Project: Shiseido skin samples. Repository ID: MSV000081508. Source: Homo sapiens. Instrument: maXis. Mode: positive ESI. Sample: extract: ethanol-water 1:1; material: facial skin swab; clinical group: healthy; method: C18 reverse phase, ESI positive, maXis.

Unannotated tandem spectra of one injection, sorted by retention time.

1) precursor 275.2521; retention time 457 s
103.075 (10), 233.149 (6), 257.246 (100), 258.247 (24), 259.862 (2), 275.256 (51)

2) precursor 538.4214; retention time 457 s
107.067 (19), 155.179 (27), 225.046 (20), 238.144 (17), 244.198 (23), 283.259 (100)
284.268 (60), 311.295 (22), 331.216 (17), 368.217 (17), 370.330 (18), 383.125 (18)
440.975 (22), 521.405 (49)

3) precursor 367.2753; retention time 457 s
116.078 (11), 125.132 (8), 168.116 (5), 168.946 (3), 170.996 (11), 204.218 (3)
225.275 (3), 250.113 (9), 277.089 (10), 331.215 (8), 337.717 (11), 365.289 (12)
365.393 (13), 367.281 (100)

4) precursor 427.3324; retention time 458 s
85.100 (9), 174.985 (4), 209.214 (6), 260.838 (7), 281.295 (5), 324.331 (6)
377.303 (8), 379.209 (6), 395.183 (8), 403.980 (5), 425.243 (6), 425.319 (7)
425.401 (6), 427.338 (100)

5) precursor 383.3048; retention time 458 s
135.115 (32), 192.184 (31), 214.248 (100), 324.295 (35), 343.850 (45), 367.268 (39)
380.728 (18), 381.268 (53), 381.302 (84)

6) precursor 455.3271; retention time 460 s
142.937 (100), 203.110 (83), 207.103 (60), 305.771 (80), 314.755 (20), 315.297 (63)
351.233 (76), 436.984 (73), 439.817 (52), 453.310 (60), 453.418 (49), 453.457 (44)

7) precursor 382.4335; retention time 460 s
176.985 (22), 212.259 (15), 214.253 (100), 215.255 (13), 270.844 (13), 306.228 (7)
317.165 (12), 319.909 (9), 338.345 (12), 341.179 (9), 349.394 (14), 365.309 (14)

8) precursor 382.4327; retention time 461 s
99.077 (1), 109.092 (1), 172.990 (1), 174.141 (1), 175.109 (1), 205.030 (1)
212.243 (1), 214.252 (6), 223.202 (1), 321.338 (1), 338.350 (1), 341.187 (2)
380.291 (1), 382.438 (100)

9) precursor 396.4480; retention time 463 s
189.122 (26), 214.252 (100), 215.256 (27), 228.264 (88), 279.077 (29), 318.792 (13)
339.174 (14), 339.214 (25), 361.151 (20), 394.306 (13)

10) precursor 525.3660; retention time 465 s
103.082 (3), 162.986 (3), 281.171 (3), 311.296 (3), 312.297 (3), 315.298 (4)
383.693 (6), 383.935 (5), 390.838 (3), 428.838 (3), 507.425 (3), 509.373 (4)
523.361 (14), 525.373 (100)

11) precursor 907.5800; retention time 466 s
127.037 (66), 171.146 (98), 546.370 (65), 614.355 (69), 707.430 (100), 736.465 (71)
748.648 (73), 753.890 (70), 807.461 (75), 852.603 (69), 874.744 (64), 877.564 (69)
903.661 (86), 904.547 (77)

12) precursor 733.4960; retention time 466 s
144.078 (1), 243.150 (1), 309.278 (2), 311.287 (1), 349.175 (1), 377.355 (1)
449.236 (1), 463.112 (1), 473.157 (1), 584.717 (1), 701.752 (1), 730.962 (1)
731.497 (1), 733.506 (100)

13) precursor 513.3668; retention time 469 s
80.950 (1), 175.091 (1), 187.148 (1), 331.714 (2), 332.293 (1), 381.294 (1)
389.746 (1), 409.284 (1), 436.984 (1), 443.266 (2), 484.659 (1), 510.356 (2)
511.356 (2), 513.373 (100)

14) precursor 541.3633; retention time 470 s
104.077 (2), 171.133 (2), 248.914 (2), 398.260 (2), 427.314 (2), 468.336 (2)
484.339 (2), 485.387 (2), 521.341 (2), 538.437 (3), 539.345 (2), 539.385 (3)
539.834 (3), 541.370 (100)

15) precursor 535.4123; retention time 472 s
133.083 (7), 145.085 (3), 147.068 (5), 189.110 (3), 298.276 (4), 311.293 (100)
311.346 (4), 312.268 (4), 312.297 (17), 313.297 (4), 336.015 (3), 430.360 (5)
529.290 (4), 535.412 (12)

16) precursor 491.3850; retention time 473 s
101.058 (42), 123.940 (33), 311.293 (100), 311.367 (25), 312.297 (33), 350.861 (30)
354.259 (39), 365.130 (33), 385.327 (65), 421.789 (32), 430.367 (29), 457.372 (29)
473.749 (35), 488.387 (25)

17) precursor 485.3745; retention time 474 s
97.095 (11), 133.083 (13), 136.122 (10), 255.136 (10), 274.106 (6), 311.297 (10)
358.193 (7), 419.747 (9), 429.327 (10), 441.236 (10), 457.985 (8), 467.337 (10)
483.362 (7), 485.380 (100)

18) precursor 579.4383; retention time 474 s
145.082 (10), 177.110 (14), 185.109 (9), 251.150 (9), 296.291 (8), 309.284 (9)
311.295 (100), 312.296 (64), 313.315 (10), 333.189 (13), 429.358 (20), 499.408 (17)
534.865 (10), 579.445 (37)

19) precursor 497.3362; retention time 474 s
161.975 (52), 167.049 (65), 211.201 (44), 217.141 (69), 310.819 (63), 319.798 (42)
339.319 (45), 358.833 (22), 401.244 (41), 419.362 (88), 436.686 (38), 466.268 (69)
487.707 (51), 495.257 (100)

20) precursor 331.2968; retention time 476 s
83.084 (26), 85.099 (13), 95.014 (23), 162.127 (18), 176.876 (18), 233.891 (15)
258.227 (22), 271.812 (23), 284.813 (14), 285.132 (12), 295.137 (24), 308.870 (22)
313.290 (49), 331.299 (100)

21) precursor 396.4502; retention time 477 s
117.096 (5), 214.248 (8), 240.108 (2), 296.296 (2), 359.358 (4), 361.269 (2)
370.378 (3), 372.797 (3), 394.310 (2), 396.455 (100)

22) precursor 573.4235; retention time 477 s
166.123 (7), 209.900 (10), 227.198 (8), 258.168 (8), 276.182 (7), 342.926 (9)
402.333 (9), 495.455 (7), 512.390 (8), 519.619 (7), 536.987 (10), 542.756 (9)
570.423 (7), 571.421 (100)

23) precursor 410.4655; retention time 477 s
214.252 (57), 215.258 (68), 228.270 (100), 303.015 (34), 309.136 (41), 333.797 (52)
337.892 (54), 390.807 (45), 392.048 (49)

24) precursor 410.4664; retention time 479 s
89.061 (8), 101.058 (4), 125.046 (8), 214.256 (5), 228.271 (5), 242.278 (4)
244.213 (4), 257.225 (4), 266.768 (4), 284.819 (5), 362.885 (4), 399.244 (6)
408.314 (3), 410.471 (100)

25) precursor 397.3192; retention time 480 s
214.251 (100), 221.198 (34), 226.249 (30), 228.272 (84), 294.068 (13), 296.297 (38)
321.271 (21)

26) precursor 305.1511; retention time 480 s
235.889 (16), 245.873 (10), 263.171 (8), 303.147 (13), 303.207 (11), 305.155 (100)

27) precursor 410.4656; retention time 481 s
154.004 (3), 172.990 (5), 214.262 (6), 228.079 (5), 228.270 (11), 229.265 (4)
242.288 (8), 254.092 (3), 309.212 (4), 350.733 (3), 365.827 (6), 390.774 (4)
392.797 (4), 410.470 (100)

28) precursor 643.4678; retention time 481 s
115.963 (33), 138.989 (30), 283.178 (40), 309.273 (43), 339.315 (34), 522.966 (37)
534.972 (42), 540.449 (29), 547.846 (31), 557.867 (33), 640.922 (33), 641.447 (52)
641.505 (36), 643.464 (100)

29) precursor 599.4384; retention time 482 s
166.086 (17), 239.126 (13), 245.222 (14), 309.234 (13), 339.322 (19), 370.757 (12)
447.719 (16), 494.741 (16), 507.089 (15), 516.271 (12), 555.606 (7), 579.440 (13)
597.435 (31), 599.443 (100)

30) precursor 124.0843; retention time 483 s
83.059 (4), 122.070 (2), 124.086 (100)

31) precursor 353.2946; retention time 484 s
99.065 (48), 145.102 (47), 206.000 (32), 269.221 (22), 315.292 (18), 331.291 (56)
332.820 (25), 333.294 (36), 349.312 (30), 351.286 (100)

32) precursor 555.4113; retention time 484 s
212.129 (7), 227.203 (12), 270.242 (100), 271.239 (7), 308.905 (11), 342.764 (6)
347.752 (8), 367.817 (9), 369.802 (10), 426.775 (7), 463.250 (12), 511.827 (10)
553.405 (23), 553.453 (12)

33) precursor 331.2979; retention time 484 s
147.081 (15), 205.027 (18), 239.203 (10), 257.250 (32), 258.250 (21), 279.032 (13)
286.912 (9), 288.249 (16), 313.296 (21), 314.290 (13), 329.188 (12), 331.300 (100)

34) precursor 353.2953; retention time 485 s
117.963 (16), 158.965 (9), 168.870 (9), 191.146 (12), 216.921 (9), 276.927 (15)
288.867 (10), 313.288 (23), 331.308 (21), 332.802 (19), 334.301 (12), 347.900 (15)
351.291 (29), 353.297 (100)

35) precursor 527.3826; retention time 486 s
107.072 (6), 109.062 (10), 211.011 (7), 243.198 (6), 251.909 (6), 262.858 (5)
312.301 (7), 409.305 (6), 410.897 (6), 464.364 (5), 484.888 (6), 524.410 (5)
525.398 (6), 527.386 (100)

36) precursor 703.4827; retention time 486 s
173.150 (15), 215.142 (16), 221.139 (18), 271.143 (12), 419.219 (17), 474.279 (22)
500.248 (14), 525.294 (12), 539.277 (16), 626.630 (13), 700.507 (15), 700.572 (12)
700.943 (19), 701.481 (100)

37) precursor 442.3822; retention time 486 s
199.127 (21), 240.902 (14), 242.209 (98), 243.216 (41), 270.241 (71), 280.922 (14)
288.246 (18), 298.270 (100), 299.277 (54), 312.864 (16), 316.288 (22), 390.896 (13)
424.392 (19), 442.389 (36)

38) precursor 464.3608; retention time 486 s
155.181 (29), 184.062 (26), 214.176 (24), 218.867 (25), 223.069 (22), 240.272 (25)
242.210 (48), 270.249 (33), 290.821 (24), 293.286 (25), 298.276 (100), 326.807 (25)
396.858 (29), 462.758 (42)

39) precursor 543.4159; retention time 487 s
101.056 (9), 184.900 (15), 221.133 (9), 284.825 (8), 325.305 (8), 379.183 (7)
383.176 (9), 392.223 (14), 401.258 (9), 430.810 (8), 476.383 (10), 526.755 (8)
541.456 (8), 543.421 (100)

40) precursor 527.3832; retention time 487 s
80.948 (80), 162.907 (90), 228.205 (85), 244.163 (100), 260.171 (73), 293.275 (92)
318.869 (59), 360.775 (71), 386.770 (85), 464.301 (62), 482.790 (68), 492.679 (88)
524.336 (88), 525.466 (59)

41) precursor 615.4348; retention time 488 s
257.194 (1), 287.142 (1), 297.081 (1), 309.184 (1), 327.314 (1), 331.161 (1)
343.014 (1), 371.095 (2), 469.265 (1), 504.885 (1), 596.619 (1), 612.387 (2)
613.424 (3), 615.442 (100)

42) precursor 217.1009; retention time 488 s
136.081 (11), 151.930 (8), 210.146 (2), 217.101 (100)

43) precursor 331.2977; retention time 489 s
200.858 (18), 243.065 (20), 284.807 (51), 314.252 (15), 328.126 (26), 329.202 (38)
329.239 (13), 331.299 (100)

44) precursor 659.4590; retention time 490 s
98.917 (4), 133.085 (4), 241.915 (5), 254.142 (4), 261.130 (4), 325.329 (4)
350.979 (3), 353.333 (3), 467.737 (4), 530.920 (4), 595.340 (3), 656.437 (4)
656.479 (3), 657.450 (100)

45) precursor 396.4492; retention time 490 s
168.082 (1), 208.913 (2), 210.214 (1), 214.247 (4), 226.979 (1), 228.271 (3)
296.299 (1), 314.834 (1), 328.821 (2), 334.180 (1), 364.960 (1), 367.195 (2)
394.069 (1), 396.454 (100)

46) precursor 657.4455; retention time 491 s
133.087 (3), 223.064 (2), 309.293 (2), 310.288 (2), 323.330 (2), 432.233 (2)
457.273 (1), 485.315 (2), 486.306 (2), 501.319 (2), 546.626 (2), 547.655 (2)
655.470 (2), 657.454 (100)

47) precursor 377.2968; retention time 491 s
144.987 (27), 147.097 (4), 190.903 (18), 229.078 (20), 286.981 (18), 299.786 (20)
313.924 (16), 334.971 (16), 351.853 (19), 353.817 (25), 359.239 (17), 377.300 (100)

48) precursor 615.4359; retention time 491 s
89.057 (25), 177.111 (23), 207.071 (16), 335.220 (15), 348.124 (20), 373.095 (21)
532.314 (27), 537.774 (17), 582.667 (19), 595.428 (24), 607.688 (22), 613.365 (24)
613.428 (61), 615.438 (100)

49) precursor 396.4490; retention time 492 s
145.127 (76), 214.259 (66), 228.270 (100), 267.105 (79), 284.818 (43), 287.843 (50)
313.866 (27), 327.714 (92), 373.805 (47), 379.161 (18), 394.362 (81)

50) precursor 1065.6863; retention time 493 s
240.087 (19), 270.248 (9), 386.814 (8), 463.190 (12), 609.268 (6), 631.448 (8)
818.046 (9), 835.740 (7), 892.619 (10), 895.743 (11), 1008.599 (7), 1021.655 (11)
1062.796 (10), 1065.694 (100)

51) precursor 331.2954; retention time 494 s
136.079 (67), 149.057 (76), 150.095 (83), 162.905 (94), 265.888 (43), 270.858 (64)
270.898 (84), 284.180 (62), 303.825 (34), 313.289 (100), 329.160 (93), 329.228 (67)

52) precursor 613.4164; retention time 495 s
157.089 (72), 342.174 (51), 356.070 (80), 365.269 (43), 409.338 (45), 430.735 (53)
469.323 (46), 489.725 (53), 501.699 (41), 530.405 (100), 593.907 (41), 610.037 (78)
610.882 (52), 611.445 (43)

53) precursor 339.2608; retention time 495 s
102.022 (100), 155.181 (46), 162.914 (55), 164.872 (27), 191.903 (65), 217.186 (59)
244.846 (44), 279.183 (31), 296.295 (40), 311.806 (16), 337.110 (69)

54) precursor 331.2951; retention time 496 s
99.061 (73), 117.074 (41), 162.902 (100), 169.186 (39), 180.905 (44), 216.046 (40)
232.086 (13), 254.837 (32), 290.257 (45), 308.898 (35), 313.305 (45), 329.220 (39)

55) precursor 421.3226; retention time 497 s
158.961 (98), 163.144 (83), 171.133 (59), 186.139 (100), 228.262 (66), 261.125 (58)
284.911 (48), 325.077 (64), 347.008 (44), 405.233 (60), 419.237 (72), 419.271 (98)
419.306 (91), 419.776 (61)

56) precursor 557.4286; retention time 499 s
293.064 (6), 300.031 (7), 308.212 (6), 373.096 (5), 388.852 (5), 414.264 (5)
501.702 (8), 514.522 (6), 514.756 (5), 515.120 (5), 531.511 (10), 540.750 (9)
552.412 (6), 557.435 (100)

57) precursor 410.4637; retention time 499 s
207.058 (6), 229.272 (6), 242.282 (5), 278.176 (5), 301.143 (7), 314.800 (4)
357.424 (9), 406.780 (1), 408.340 (5), 410.469 (100)

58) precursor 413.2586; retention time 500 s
189.015 (1), 190.042 (1), 264.927 (1), 283.219 (1), 301.136 (2), 302.142 (1)
393.297 (1), 396.414 (1), 410.465 (1), 411.342 (18), 411.428 (1), 411.474 (5)
413.264 (100)

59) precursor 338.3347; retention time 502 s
95.083 (38), 99.082 (48), 111.120 (45), 139.146 (36), 173.158 (40), 198.187 (73)
205.195 (42), 212.208 (37), 268.257 (64), 280.313 (39), 303.302 (55), 304.305 (51)
321.313 (100), 322.320 (48)

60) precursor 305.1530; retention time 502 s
138.906 (10), 185.886 (11), 189.122 (9), 221.870 (8), 234.932 (9), 239.090 (11)
263.111 (4), 281.901 (13), 303.236 (10), 305.155 (100)

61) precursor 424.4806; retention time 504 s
170.186 (18), 184.886 (47), 212.238 (20), 217.197 (17), 233.173 (16), 242.282 (17)
284.827 (16), 308.920 (16), 330.842 (16), 379.225 (20), 384.732 (12), 394.800 (23)
409.280 (22), 424.487 (100)

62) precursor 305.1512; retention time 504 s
163.904 (74), 164.918 (45), 199.102 (54), 205.800 (22), 212.880 (72), 219.863 (16)
254.898 (100), 260.147 (59), 263.890 (82), 282.906 (97), 283.896 (91), 303.139 (61)

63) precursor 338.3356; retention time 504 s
88.049 (7), 149.143 (8), 153.127 (5), 163.146 (6), 168.872 (6), 181.192 (5)
184.170 (6), 201.072 (5), 212.199 (6), 223.219 (6), 227.222 (6), 303.315 (5)
321.311 (10), 338.339 (100)

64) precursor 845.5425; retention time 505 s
129.047 (58), 139.052 (61), 195.114 (70), 210.120 (100), 255.229 (65), 303.189 (61)
355.285 (57), 380.970 (63), 502.742 (63), 590.686 (62), 644.571 (57), 707.577 (61)
765.883 (65), 801.911 (79)

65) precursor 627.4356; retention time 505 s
184.888 (5), 191.142 (6), 215.175 (6), 247.096 (4), 283.264 (4), 347.181 (4)
354.260 (4), 385.171 (5), 407.186 (5), 551.284 (5), 581.693 (4), 624.043 (4)
625.415 (9), 627.442 (100)

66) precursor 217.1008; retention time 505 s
124.087 (25), 217.103 (100)

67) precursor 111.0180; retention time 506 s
92.945 (41), 97.009 (100), 106.019 (61)

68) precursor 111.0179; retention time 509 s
101.008 (87), 107.011 (100)

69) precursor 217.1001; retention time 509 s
133.924 (13), 208.888 (4), 217.104 (100)

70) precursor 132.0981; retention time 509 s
86.097 (13), 100.039 (5), 109.018 (38), 112.014 (18), 115.962 (4), 120.032 (19)
132.102 (100)

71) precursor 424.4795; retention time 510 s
159.109 (78), 173.022 (31), 175.097 (100), 226.256 (59), 228.264 (64), 256.296 (83)
273.015 (41), 284.817 (40), 308.900 (67), 360.786 (44), 397.222 (49)

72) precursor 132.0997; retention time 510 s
86.092 (16), 115.960 (14), 117.960 (14), 126.969 (20), 132.101 (100)

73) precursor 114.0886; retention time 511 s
114.093 (100)

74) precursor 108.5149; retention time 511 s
90.506 (79), 98.015 (100), 99.518 (14)

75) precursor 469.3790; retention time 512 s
214.177 (3), 270.249 (3), 284.817 (4), 285.819 (1), 302.850 (4), 303.827 (5)
351.712 (4), 392.840 (3), 400.873 (2), 403.767 (3), 452.930 (6), 453.421 (3)
467.346 (5), 469.383 (100)

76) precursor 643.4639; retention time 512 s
89.062 (9), 133.089 (8), 211.039 (6), 253.211 (7), 307.233 (6), 308.892 (5)
369.786 (8), 381.390 (8), 500.361 (6), 502.394 (7), 510.684 (6), 546.382 (8)
640.477 (17), 643.471 (100)

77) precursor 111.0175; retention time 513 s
98.005 (79), 100.013 (87), 109.019 (100)

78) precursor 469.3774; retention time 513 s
101.061 (11), 227.199 (11), 228.202 (11), 247.106 (8), 257.167 (9), 270.241 (100)
271.242 (12), 282.293 (8), 282.819 (12), 284.809 (12), 288.247 (13), 298.273 (21)
328.820 (11), 467.376 (10)

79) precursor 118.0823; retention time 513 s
108.516 (100)

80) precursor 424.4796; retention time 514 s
133.105 (10), 214.252 (10), 242.283 (7), 299.266 (9), 302.825 (15), 361.816 (10)
384.730 (12), 422.055 (8), 422.212 (6), 422.331 (4), 424.484 (100)

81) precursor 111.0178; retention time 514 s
99.512 (100), 108.516 (47)

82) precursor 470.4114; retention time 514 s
227.200 (4), 242.209 (8), 270.241 (100), 271.242 (22), 286.809 (4), 288.251 (18)
289.255 (3), 298.272 (8), 300.832 (4), 316.283 (3), 326.289 (3), 422.785 (3)
453.420 (4), 470.411 (15)

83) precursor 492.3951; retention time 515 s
147.070 (6), 162.909 (8), 180.921 (6), 199.165 (18), 223.892 (7), 227.197 (8)
242.204 (8), 270.242 (100), 271.242 (21), 285.133 (7), 298.265 (10), 363.782 (6)
426.365 (8), 492.397 (95)

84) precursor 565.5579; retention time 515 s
184.974 (10), 270.243 (13), 281.287 (12), 282.279 (100), 283.296 (10), 299.305 (26)
309.324 (23), 310.309 (85), 327.342 (28), 328.342 (11), 398.991 (10), 424.744 (12)
515.841 (14), 521.898 (10)

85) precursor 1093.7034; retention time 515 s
115.075 (24), 121.034 (24), 233.152 (38), 282.803 (17), 405.202 (23), 659.543 (22)
895.585 (18), 962.649 (19), 975.950 (22), 988.519 (23), 1034.658 (24), 1035.281 (18)
1091.577 (20), 1093.718 (100)

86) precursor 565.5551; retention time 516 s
103.082 (9), 281.288 (15), 282.280 (53), 299.302 (16), 307.246 (8), 309.325 (10)
310.307 (100), 311.314 (35), 314.886 (7), 327.351 (18), 327.881 (11), 328.336 (12)
415.362 (8), 493.719 (9)

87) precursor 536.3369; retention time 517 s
185.067 (25), 227.201 (28), 235.143 (32), 281.296 (21), 282.285 (23), 304.805 (17)
315.344 (6), 322.242 (9), 352.823 (18), 471.063 (15), 484.323 (19), 534.384 (13)
536.336 (100)

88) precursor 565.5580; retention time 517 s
144.069 (6), 281.302 (20), 282.277 (52), 283.279 (18), 283.307 (6), 300.303 (8)
309.322 (12), 309.353 (8), 310.308 (86), 311.308 (14), 327.330 (21), 328.339 (12)
563.415 (6), 565.564 (100)

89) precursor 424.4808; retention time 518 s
122.950 (49), 164.149 (100), 184.890 (87), 228.264 (51), 240.919 (53), 255.119 (56)
319.931 (85), 340.845 (73), 361.819 (51), 419.237 (65), 422.180 (30), 422.440 (19)

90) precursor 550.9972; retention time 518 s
171.136 (100), 184.888 (22), 190.902 (33), 227.200 (40), 282.272 (54), 296.265 (28)
412.746 (28), 451.375 (24), 492.265 (27), 528.985 (35), 532.482 (22), 536.970 (31)
538.001 (32), 540.490 (24)

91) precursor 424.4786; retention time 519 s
184.889 (41), 189.007 (55), 208.044 (63), 214.255 (95), 218.922 (62), 256.292 (50)
284.815 (100), 300.300 (50), 302.821 (37), 330.150 (53), 342.838 (58), 368.714 (40)
383.755 (47), 395.160 (38)
